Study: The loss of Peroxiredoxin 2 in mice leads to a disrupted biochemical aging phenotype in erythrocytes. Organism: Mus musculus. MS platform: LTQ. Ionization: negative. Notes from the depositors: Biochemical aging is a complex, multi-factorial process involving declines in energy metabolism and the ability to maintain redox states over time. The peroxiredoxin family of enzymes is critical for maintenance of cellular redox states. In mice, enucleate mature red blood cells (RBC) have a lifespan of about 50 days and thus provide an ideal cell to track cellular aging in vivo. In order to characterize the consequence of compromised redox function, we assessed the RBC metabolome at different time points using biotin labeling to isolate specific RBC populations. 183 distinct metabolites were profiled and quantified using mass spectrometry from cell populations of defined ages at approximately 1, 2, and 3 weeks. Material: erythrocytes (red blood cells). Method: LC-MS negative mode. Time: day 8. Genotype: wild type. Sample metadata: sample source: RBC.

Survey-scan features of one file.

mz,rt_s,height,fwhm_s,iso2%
239.3,321,2.9e4,2,-
421.1,321,2.3e4,2,-
315.2,321,1.9e4,3,-
507.5,321,3.3e5,1,-
251.5,321,2.9e5,1,-
250.5,321,8.3e4,1,-
482.1,321,8.2e4,1,-
299.2,321,6.7e4,2,-
352.4,321,5.4e4,1,-
249.5,321,5.3e4,1,-
481.0,321,4.5e4,3,-
292.3,321,3.2e4,2,-
353.3,321,2.8e4,5,-
573.2,321,1.7e4,2,-
820.2,321,1.3e4,2,-
227.3,322,1.6e6,2,2
291.3,322,7.9e4,2,-
481.4,322,4.3e4,3,-
354.0,322,1.8e4,2,-
459.3,322,1.5e4,5,-
397.4,322,1.4e4,5,-
427.3,322,1.4e4,3,-
497.3,322,1.7e4,2,-
273.1,322,1.5e4,2,-
248.3,322,1.3e4,3,-
278.3,322,1.4e4,3,-
301.2,323,1.5e5,2,-
106.7,323,9.7e4,8,-
387.2,323,3.4e4,3,-
425.3,323,1.6e4,6,-
325.2,323,2.1e5,2,-
386.8,323,6.2e4,2,-
544.2,323,5.6e4,2,9
293.2,323,2.5e4,7,-
568.2,323,1.8e4,2,-
398.7,324,2.4e4,2,-
765.5,324,1.5e4,8,-
355.2,324,1.3e4,6,-
489.3,324,2.1e4,1,-
429.3,324,1.4e4,2,-
305.3,324,6.9e4,3,17
270.4,324,4.9e4,2,-
366.8,324,3.7e4,2,-
271.4,324,2.9e4,2,-
302.5,325,4.1e4,2,-
455.3,325,1.4e4,4,-
241.3,325,7.3e5,3,3
327.3,325,1.1e5,2,-
343.3,325,4.7e4,2,-
599.2,325,3.5e4,2,-
601.2,325,2.0e4,2,-
513.3,325,1.4e4,3,-
499.3,325,1.4e4,2,-
481.3,326,4.8e5,2,8
517.4,326,2.2e4,13,-
357.3,326,1.3e4,3,-
303.3,326,1.1e6,1,-
279.3,326,8.5e5,1,-
339.3,326,1.3e5,2,13
394.2,326,3.5e4,2,-
348.7,326,2.6e4,2,-
401.0,326,2.4e4,3,-
396.4,326,1.8e4,1,-
315.2,326,1.8e4,2,-
606.7,326,1.6e4,2,-
400.6,326,2.7e4,3,-
457.3,326,1.5e4,2,-
330.7,327,6.7e4,2,-
858.4,327,1.8e4,6,-
267.3,328,8.2e4,2,-
403.4,328,6.9e4,16,-
329.3,328,4.6e4,2,-
288.8,328,3.8e4,2,-
834.5,328,1.9e4,4,-
378.3,328,1.6e4,3,-
489.3,328,2.8e5,2,11
221.2,328,4.9e4,2,-
229.2,328,4.1e4,2,-
381.2,328,3.2e4,4,-
286.5,329,1.0e6,2,-
285.5,329,2.3e5,2,-
284.5,329,7.7e4,2,-
522.2,329,1.5e4,2,-
305.4,329,9.0e4,2,-
316.5,329,2.1e4,3,-
255.3,329,9.6e6,2,2
473.4,329,1.7e6,2,5
830.3,329,3.3e5,5,24
510.0,329,8.0e4,2,-
468.9,329,4.1e4,2,-
512.9,329,3.3e4,2,-
402.4,329,2.0e4,2,-
534.8,330,1.8e5,2,4
809.4,330,7.6e4,7,-
106.4,330,7.4e4,2,-
137.1,330,1.3e4,10,-
860.4,330,1.3e4,5,-
232.3,330,1.0e5,2,10
439.3,330,3.2e4,2,-
252.6,330,2.6e4,8,-
422.9,330,1.8e4,3,-
243.3,331,1.8e4,2,-
420.5,331,1.4e4,3,-
281.3,331,1.3e6,1,-
808.4,331,1.6e5,8,-
106.8,331,9.7e4,7,-
297.3,331,5.9e4,3,-
326.8,331,2.8e4,2,-
562.9,331,2.2e4,1,-
347.4,331,2.1e4,8,-
351.3,332,2.1e5,3,8
359.2,332,4.6e4,2,-
810.4,332,3.1e4,7,-
269.3,332,3.5e5,1,3
331.3,332,1.8e5,6,-
246.2,332,4.2e4,2,-
621.7,332,1.3e4,8,-
299.4,333,1.9e4,3,-
761.6,333,1.4e4,7,-
302.5,333,5.2e5,1,3
301.5,333,1.2e5,1,-
759.5,333,3.7e4,13,-
300.4,333,1.9e4,2,-
328.6,333,1.4e4,2,-
248.2,333,2.8e5,2,-
445.4,333,1.2e5,15,-
404.4,333,2.8e4,15,-
406.5,333,2.3e4,10,-
717.5,334,2.5e4,15,-
159.1,334,2.0e4,16,-
646.6,334,2.2e4,8,-
307.3,334,1.7e4,2,-
205.2,334,6.9e5,2,2
339.3,334,4.0e4,2,-
345.3,335,2.2e5,16,-
648.6,335,2.5e4,7,-
652.7,335,1.4e4,4,-
500.2,335,8.6e4,2,8
446.4,335,4.6e4,15,-
834.3,335,4.4e4,3,-
314.5,335,3.1e4,2,-
833.9,336,7.3e4,4,-
820.2,336,2.9e4,5,-
875.6,336,2.5e4,8,-
559.5,336,2.4e4,11,-
790.6,336,1.5e4,6,-
441.4,336,1.4e4,2,-
794.2,336,2.8e4,7,-
382.2,336,1.5e4,2,-
311.3,336,2.5e4,5,-
883.6,336,1.7e4,7,-
650.7,336,1.6e4,2,-
423.2,336,1.4e4,2,-
524.3,337,3.9e4,2,-
164.1,337,2.9e4,4,-
325.3,337,2.6e4,3,-
417.4,337,2.0e4,2,-
663.8,337,1.9e4,2,-
301.4,337,1.6e4,2,-
498.4,337,1.6e4,3,-
861.6,337,1.4e4,5,-
402.5,337,4.6e4,2,-
416.3,337,2.4e4,4,-
822.2,337,1.7e4,3,-
572.7,337,1.6e4,3,-
318.6,338,2.7e7,2,2
317.8,338,7.7e6,2,-
637.4,338,6.5e6,2,7
636.3,338,4.0e6,2,-
364.3,338,4.8e5,2,3
363.3,338,1.9e5,2,-
532.2,338,7.6e4,2,-
379.1,338,6.6e4,3,-
378.2,338,5.3e4,3,-
500.4,338,4.0e4,2,-
659.9,338,3.8e4,2,-
661.0,338,3.6e4,2,-
431.3,338,2.6e4,2,-
354.5,338,1.9e4,3,-
884.7,338,1.8e4,3,-
316.8,338,1.1e6,2,-
634.5,338,2.6e5,2,-
315.7,338,1.2e5,2,-
806.4,338,9.1e4,3,-
106.2,338,4.4e4,2,-
764.4,338,2.9e4,3,-
658.7,338,1.9e4,4,-
439.4,338,1.6e4,2,-
651.4,338,1.5e4,3,-
571.7,338,1.5e4,3,-
505.0,338,1.4e4,4,-
664.2,338,3.2e4,2,-
415.3,338,2.2e4,4,-
211.2,338,1.8e4,4,-
212.2,338,1.4e4,3,-
482.4,338,1.4e4,5,-
135.1,339,2.0e4,44,-
602.3,339,1.3e5,2,17
820.2,339,2.7e4,8,-
876.7,339,2.0e4,2,-
